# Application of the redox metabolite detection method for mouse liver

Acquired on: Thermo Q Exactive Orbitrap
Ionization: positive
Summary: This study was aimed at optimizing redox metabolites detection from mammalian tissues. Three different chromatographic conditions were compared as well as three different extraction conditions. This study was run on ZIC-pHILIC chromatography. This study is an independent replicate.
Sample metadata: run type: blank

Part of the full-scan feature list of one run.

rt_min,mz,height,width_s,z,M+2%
16.48,155.047,2.3e4,30,-,-
16.48,535.265,2.3e4,12,-,-
16.48,266.915,2.0e4,17,-,-
16.48,100.039,1.9e4,15,-,-
16.48,225.091,1.8e4,12,-,-
16.48,444.332,1.7e4,17,-,-
16.48,166.098,1.7e4,11,-,-
16.48,128.959,1.5e4,8,-,-
16.48,198.128,1.3e4,14,-,-
16.50,482.405,2.6e4,24,-,-
16.50,202.069,2.4e4,148,-,-
16.50,277.180,2.2e4,41,-,-
16.50,152.107,1.9e4,21,-,-
16.50,222.112,1.8e4,24,-,-
16.50,526.431,1.6e4,8,-,-
16.50,233.211,1.4e4,11,-,-
16.53,197.117,2.4e4,32,-,-
16.53,348.878,2.4e4,51,-,-
16.53,163.112,2.3e4,86,-,-
16.53,204.123,2.2e4,17,-,-
16.53,229.143,2.1e4,11,-,-
16.53,249.206,2.1e4,29,-,-
16.55,175.112,2.5e4,29,-,-
16.55,157.086,2.4e4,20,-,-
16.55,188.942,2.0e4,33,-,-
16.55,195.983,1.9e4,32,-,-
16.55,145.170,1.8e4,20,-,-
16.58,182.009,1.7e4,17,-,-
16.58,236.149,1.7e4,17,-,-
16.60,279.180,2.2e4,17,-,-
16.60,241.216,2.2e4,11,-,-
16.60,267.172,2.1e4,62,-,-
16.60,293.195,1.6e4,9,-,-
16.63,464.844,2.1e4,57,-,-
16.63,170.154,2.1e4,32,-,-
16.63,180.940,2.0e4,20,-,-
16.63,309.227,1.6e4,30,-,-
16.65,344.228,2.2e4,26,-,-
16.65,179.092,2.1e4,8,-,-
16.65,289.274,1.6e4,11,-,-
16.68,130.050,2.6e4,15,-,-
16.68,155.070,2.2e4,17,-,-
16.68,508.847,2.2e4,36,-,-
16.68,82.014,2.0e4,54,-,-
16.68,422.838,1.9e4,17,-,-
16.68,294.206,1.7e4,17,-,-
16.68,196.118,1.6e4,14,-,-
16.68,179.143,1.4e4,15,-,-
16.70,211.133,1.7e4,24,-,-
16.70,181.086,1.6e4,14,-,-
16.73,157.085,2.7e4,9,-,-
16.73,128.958,2.1e4,8,-,-
16.73,539.163,1.9e4,21,-,-
16.75,233.211,2.2e4,6,-,-
16.75,167.045,2.0e4,59,-,-
16.75,350.326,1.6e4,24,-,-
16.78,180.102,2.9e4,142,-,-
16.78,261.121,2.1e4,21,-,-
16.78,444.332,1.8e4,11,-,-
16.80,148.025,2.1e4,9,-,-
16.80,186.113,2.0e4,35,-,-
16.80,259.190,1.8e4,21,-,-
16.80,698.254,1.7e4,23,-,-
16.83,146.926,2.6e4,94,-,-
16.83,150.128,2.2e4,30,-,-
16.83,664.461,2.1e4,18,-,-
16.83,225.185,1.7e4,30,-,-
16.85,249.206,2.4e4,35,-,-
16.85,125.060,2.3e4,18,-,-
16.85,100.039,2.1e4,8,-,-
16.85,166.098,1.9e4,11,-,-
16.85,106.086,1.8e4,33,-,-
16.85,187.945,1.8e4,35,-,-
16.85,832.238,1.8e4,14,-,-
16.85,172.141,1.7e4,14,-,-
16.88,189.149,2.7e4,154,-,-
16.88,314.146,2.4e4,184,-,-
16.88,72.081,1.9e4,21,-,-
16.88,203.143,1.7e4,9,-,-
16.88,112.076,1.7e4,15,-,-
16.88,528.829,1.7e4,14,-,-
16.90,213.148,2.1e4,6,-,-
16.90,197.117,2.0e4,20,-,-
16.90,157.029,1.8e4,23,-,-
16.90,145.134,1.7e4,39,-,-
16.90,137.071,1.5e4,11,-,-
16.90,225.148,1.4e4,12,-,-
16.93,153.132,2.8e4,17,-,-
16.93,255.232,2.0e4,36,-,-
16.93,448.349,2.0e4,20,-,-
16.93,146.081,1.9e4,15,-,-
16.93,268.191,1.9e4,38,-,-
16.93,108.081,1.8e4,23,-,-
16.93,235.921,1.8e4,9,-,-
16.93,264.253,1.8e4,20,-,-
16.93,127.087,1.7e4,56,-,-
16.93,430.823,1.7e4,14,-,-
16.93,297.925,1.7e4,11,-,-
16.95,280.175,2.6e4,94,-,-
16.95,227.128,2.2e4,12,-,-
16.95,462.820,2.1e4,32,-,-
16.95,139.087,1.4e4,17,-,-
16.98,157.085,2.6e4,41,-,-
16.98,128.949,2.5e4,45,-,-
16.98,200.128,2.4e4,17,-,-
16.98,344.227,2.3e4,8,-,-
16.98,176.989,2.1e4,21,-,-
16.98,256.175,1.9e4,27,-,-
17.03,222.112,2.3e4,148,-,-
17.03,298.922,1.4e4,15,-,-
17.05,275.164,2.3e4,15,-,-
17.05,273.167,2.2e4,30,-,-
17.05,116.002,2.0e4,17,-,-
17.05,153.993,1.9e4,62,-,-
17.05,155.047,1.7e4,12,-,-
17.08,224.186,2.4e4,180,-,-
17.08,539.163,2.3e4,9,-,-
17.08,195.983,2.1e4,30,-,-
17.08,205.143,1.9e4,39,-,-
17.08,221.017,1.9e4,48,-,-
17.10,305.251,2.4e4,36,-,-
17.10,293.174,2.0e4,20,-,-
17.10,141.127,1.9e4,32,-,-
17.10,194.147,1.8e4,12,-,-
17.10,267.172,1.8e4,14,-,-
17.10,126.055,1.8e4,41,-,-
17.10,165.051,1.7e4,17,-,-
17.10,212.149,1.6e4,15,-,-
17.10,167.143,1.4e4,21,-,-
17.13,230.175,2.8e4,210,-,-
17.13,152.071,2.7e4,227,-,-
17.13,173.165,2.6e4,65,-,-
17.13,204.159,2.4e4,45,-,-
17.13,552.216,2.2e4,9,-,-
17.13,182.024,2.1e4,42,-,-
17.15,486.865,2.4e4,38,-,-
17.15,153.132,1.9e4,6,-,-
17.15,82.014,1.7e4,15,-,-
17.15,259.190,1.7e4,14,-,-
17.15,233.211,1.6e4,17,-,-
17.18,111.055,2.3e4,47,-,-
17.18,165.112,2.0e4,42,-,-
17.21,215.974,2.5e4,104,-,-
17.21,280.923,2.1e4,12,-,-
17.21,390.831,2.0e4,29,-,-
17.21,112.076,1.9e4,9,-,-
17.21,121.086,1.7e4,18,-,-
17.21,208.133,1.6e4,18,-,-
17.23,526.431,2.0e4,26,-,-
17.23,257.967,1.7e4,17,-,-
17.23,444.846,1.5e4,11,-,-
17.26,215.164,2.7e4,192,-,-
17.26,342.170,2.2e4,103,-,-
17.26,438.378,2.0e4,12,-,-
17.26,462.857,1.8e4,23,-,-
17.26,448.350,1.6e4,11,-,-
17.26,170.154,1.6e4,18,-,-
17.26,234.911,1.5e4,14,-,-
17.28,183.138,2.8e4,121,-,-
17.28,129.091,2.4e4,60,-,-
17.28,241.216,2.1e4,30,-,-
17.31,488.358,2.6e4,30,-,-
17.31,213.149,2.4e4,44,-,-
17.31,199.097,1.9e4,15,-,-
17.31,664.462,1.9e4,17,-,-
17.31,179.092,1.6e4,9,-,-
17.33,118.065,2.2e4,45,-,-
17.33,300.201,2.0e4,14,-,-
17.33,266.915,1.6e4,9,-,-
17.36,157.086,2.9e4,39,-,-
17.36,153.132,2.1e4,44,-,-
17.36,306.264,1.9e4,12,-,-
17.36,204.940,1.9e4,18,-,-
17.36,186.113,1.8e4,8,-,-
17.36,143.070,1.7e4,32,-,-
17.36,196.105,1.4e4,29,-,-
17.38,242.175,1.5e4,23,-,-
17.38,280.983,1.4e4,11,-,-
17.41,220.182,3.0e4,342,-,-
17.41,166.098,1.7e4,15,-,-
17.41,406.888,1.5e4,20,-,-
17.43,457.158,2.5e4,65,-,-
17.43,106.086,2.2e4,21,-,-
17.43,128.959,2.1e4,35,-,-
17.43,342.861,1.9e4,15,-,-
17.43,165.051,1.7e4,9,-,-
17.43,264.253,1.5e4,9,-,-
17.46,322.295,2.5e4,80,-,-
17.46,380.242,2.3e4,15,-,-
17.46,197.117,2.2e4,44,-,-
17.46,116.002,2.2e4,11,-,-
17.46,162.100,2.1e4,12,-,-
17.46,196.118,2.0e4,35,-,-
17.48,145.134,3.0e4,101,-,-
17.48,211.133,2.3e4,11,-,-
17.48,184.133,2.1e4,36,-,-
17.48,159.157,1.9e4,29,-,-
17.48,200.951,1.8e4,23,-,-
17.48,152.107,1.7e4,27,-,-
17.48,375.937,1.4e4,8,-,-
17.51,146.081,1.9e4,38,-,-
17.56,482.405,2.4e4,35,-,-
17.56,255.232,2.0e4,26,-,-
17.56,181.159,1.7e4,65,-,-
17.56,227.128,1.7e4,20,-,-
17.58,124.076,3.0e4,100,-,-
17.58,150.091,2.7e4,329,-,-
17.58,166.086,2.5e4,38,-,-
17.58,151.075,2.2e4,89,-,-
17.58,196.126,2.0e4,20,-,-
17.58,256.175,1.9e4,21,-,-
17.58,82.014,1.8e4,18,-,-
17.58,156.077,1.6e4,14,-,-
17.61,181.939,2.6e4,42,-,-
17.61,279.180,2.4e4,32,-,-
17.61,664.461,2.4e4,12,-,-
17.61,344.228,2.2e4,21,-,-
17.61,167.045,2.2e4,45,-,-
17.61,125.060,2.2e4,92,-,-
17.61,127.087,2.2e4,17,-,-
17.61,157.029,1.8e4,18,-,-
17.61,182.024,1.8e4,15,-,-
17.61,186.113,1.8e4,23,-,-
17.63,130.065,2.2e4,48,-,-
17.63,208.154,2.0e4,29,-,-
17.63,450.851,1.9e4,44,-,-
17.63,80.050,1.8e4,17,-,-
17.63,294.206,1.5e4,15,-,-
17.63,123.092,1.3e4,17,-,-
17.66,111.117,2.7e4,98,-,-
17.66,214.940,2.2e4,59,-,-
17.66,530.829,1.8e4,6,-,-
17.66,138.066,1.8e4,23,-,-
17.66,422.838,1.8e4,24,-,-
17.66,89.071,1.6e4,21,-,-
17.68,193.159,2.3e4,50,-,-
17.71,137.096,2.8e4,244,-,-
17.71,440.838,2.0e4,24,-,-
17.71,436.342,1.6e4,32,-,-
17.71,351.937,1.5e4,14,-,-
17.71,166.061,1.5e4,14,-,-
17.71,230.139,1.4e4,14,-,-
17.73,229.143,1.8e4,12,-,-
17.73,260.912,1.7e4,14,-,-
17.73,140.071,1.7e4,20,-,-
17.76,760.218,2.3e4,62,-,-
17.76,199.133,1.8e4,26,-,-
17.76,199.097,1.6e4,12,-,-
17.78,212.149,1.6e4,20,-,-
17.81,111.055,2.1e4,20,-,-
17.81,308.279,1.8e4,17,-,-
17.81,153.102,1.6e4,12,-,-
17.83,340.267,2.5e4,89,-,-
17.83,164.128,2.3e4,53,-,-
17.86,237.185,2.1e4,32,-,-
17.86,184.133,1.9e4,9,-,-
17.86,280.923,1.7e4,18,-,-
17.88,145.122,2.1e4,41,-,-
17.88,126.055,2.0e4,32,-,-
17.88,162.100,1.9e4,27,-,-
17.88,284.867,1.7e4,14,-,-
17.88,195.983,1.5e4,17,-,-
17.88,448.349,1.4e4,9,-,-
17.88,159.113,1.4e4,8,-,-
17.91,234.134,2.6e4,38,-,-
17.91,187.097,2.5e4,98,-,-
17.91,141.128,2.4e4,41,-,-
17.91,241.216,2.1e4,20,-,-
17.91,238.180,2.0e4,57,-,-
17.93,352.900,2.7e4,60,-,-
17.93,170.154,1.9e4,15,-,-
17.93,267.172,1.8e4,30,-,-
17.93,526.431,1.6e4,11,-,-
17.96,159.157,2.1e4,14,-,-
17.96,225.149,1.7e4,14,-,-
17.98,225.091,1.9e4,12,-,-
18.01,171.102,2.9e4,12,-,-
18.01,235.921,2.5e4,71,-,-
18.01,127.087,2.2e4,44,-,-
18.01,112.076,2.1e4,12,-,-
18.01,273.167,2.0e4,38,-,-
18.01,664.462,2.0e4,17,-,-
18.01,362.872,1.4e4,12,-,-
18.03,128.950,2.3e4,36,-,-
18.03,270.279,1.9e4,9,-,-
18.06,412.867,2.5e4,35,-,-
18.06,213.149,2.3e4,21,-,-
18.06,450.851,2.1e4,20,-,-
18.06,142.006,1.7e4,18,-,-
18.09,268.190,2.8e4,48,-,-
18.09,251.047,2.2e4,60,-,-
18.09,182.009,2.1e4,12,-,-
18.11,570.846,2.6e4,71,-,-
18.11,225.185,2.0e4,23,-,-
18.11,494.814,1.7e4,6,-,-
18.11,221.017,1.7e4,17,-,-
18.11,250.086,1.6e4,11,-,-
18.11,262.165,1.5e4,20,-,-
18.14,488.394,2.9e4,32,-,-
18.14,464.844,2.8e4,45,-,-
18.14,106.086,2.6e4,42,-,-
18.14,692.747,2.5e4,12,-,-
18.14,484.842,2.4e4,56,-,-
18.14,220.199,2.0e4,11,-,-
18.14,262.912,2.0e4,44,-,-
18.16,200.128,1.9e4,14,-,-
18.16,91.054,1.4e4,17,-,-
18.19,354.895,2.6e4,39,-,-
18.19,179.092,2.3e4,100,-,-
18.19,120.089,1.9e4,9,-,-
18.19,215.974,1.7e4,26,-,-
18.19,72.081,1.6e4,15,-,-
18.21,568.783,2.7e4,23,-,-
18.21,380.900,2.5e4,66,-,-
18.21,275.913,2.1e4,29,-,-
18.21,398.885,2.1e4,32,-,-
18.21,548.865,2.0e4,23,-,-
18.21,144.043,1.6e4,12,-,-
18.24,332.901,2.1e4,30,-,-
18.24,327.078,1.6e4,11,-,-
18.26,420.866,2.6e4,51,-,-
18.26,344.228,2.5e4,41,-,-
18.26,273.167,2.2e4,63,-,-
18.26,288.196,1.9e4,21,-,-
18.26,210.112,1.5e4,17,-,-
18.29,592.802,2.5e4,48,-,-
18.29,111.055,2.4e4,24,-,-
18.29,196.118,2.3e4,9,-,-
18.29,155.070,2.0e4,17,-,-
18.29,154.123,2.0e4,47,-,-
18.29,676.809,1.8e4,17,-,-
18.31,272.915,2.2e4,23,-,-
18.31,196.105,2.0e4,18,-,-
18.31,167.143,1.8e4,9,-,-
18.31,276.914,1.7e4,12,-,-
18.31,137.071,1.6e4,12,-,-
18.34,526.883,2.3e4,39,-,-
18.34,186.113,2.2e4,11,-,-
18.34,165.112,2.2e4,29,-,-
18.34,212.149,1.9e4,15,-,-
18.34,438.378,1.9e4,12,-,-
18.34,160.097,1.8e4,12,-,-
18.34,428.843,1.8e4,23,-,-
18.34,196.126,1.7e4,29,-,-
18.36,346.895,2.9e4,81,-,-
18.36,128.959,2.2e4,9,-,-
18.36,502.812,2.2e4,26,-,-
18.36,342.170,2.2e4,54,-,-
18.36,227.164,1.9e4,24,-,-
18.39,614.810,2.9e4,44,-,-
18.39,624.235,2.7e4,148,-,-
18.39,636.792,2.3e4,38,-,-
18.39,494.815,1.9e4,8,-,-
18.39,141.127,1.7e4,29,-,-
18.39,145.122,1.7e4,26,-,-
18.41,164.128,2.8e4,17,-,-
18.41,457.158,2.4e4,15,-,-
18.41,153.132,2.2e4,32,-,-
18.41,106.086,2.1e4,17,-,-
18.41,175.112,2.0e4,74,-,-
18.41,403.305,1.6e4,9,-,-
18.41,183.174,1.6e4,33,-,-
18.41,279.180,1.6e4,21,-,-
18.44,236.922,1.6e4,11,-,-
18.44,275.164,1.6e4,12,-,-
18.46,388.851,3.0e4,160,-,-
18.46,220.199,2.5e4,54,-,-
18.46,280.175,2.3e4,39,-,-
18.46,211.133,1.8e4,17,-,-
18.46,328.910,1.6e4,23,-,-
18.46,372.874,1.5e4,12,-,-
18.49,280.923,2.6e4,26,-,-
18.49,478.838,2.3e4,53,-,-
18.49,255.232,2.2e4,47,-,-
18.49,201.112,1.7e4,17,-,-
18.49,236.164,1.5e4,9,-,-
18.51,418.856,1.8e4,18,-,-
18.51,137.025,1.5e4,11,-,-
18.51,298.922,1.4e4,20,-,-
18.54,300.201,1.7e4,23,-,-
18.54,230.139,1.4e4,21,-,-
18.56,256.175,2.1e4,42,-,-
18.59,384.880,2.9e4,157,-,-
18.59,238.165,2.8e4,47,-,-
18.59,472.833,2.4e4,33,-,-
18.59,128.959,2.4e4,14,-,-
18.59,197.117,2.3e4,53,-,-
18.59,130.065,2.3e4,15,-,-
18.59,159.157,2.1e4,48,-,-
18.59,200.951,2.0e4,12,-,-
18.59,204.123,1.6e4,11,-,-
18.61,108.081,2.1e4,27,-,-
18.61,229.143,1.9e4,20,-,-
18.64,344.887,1.6e4,9,-,-
18.66,118.065,2.1e4,65,-,-
18.66,620.435,2.0e4,17,-,-
18.66,144.043,2.0e4,15,-,-
18.66,182.009,1.8e4,9,-,-
18.66,251.047,1.8e4,6,-,-
18.66,112.076,1.7e4,27,-,-
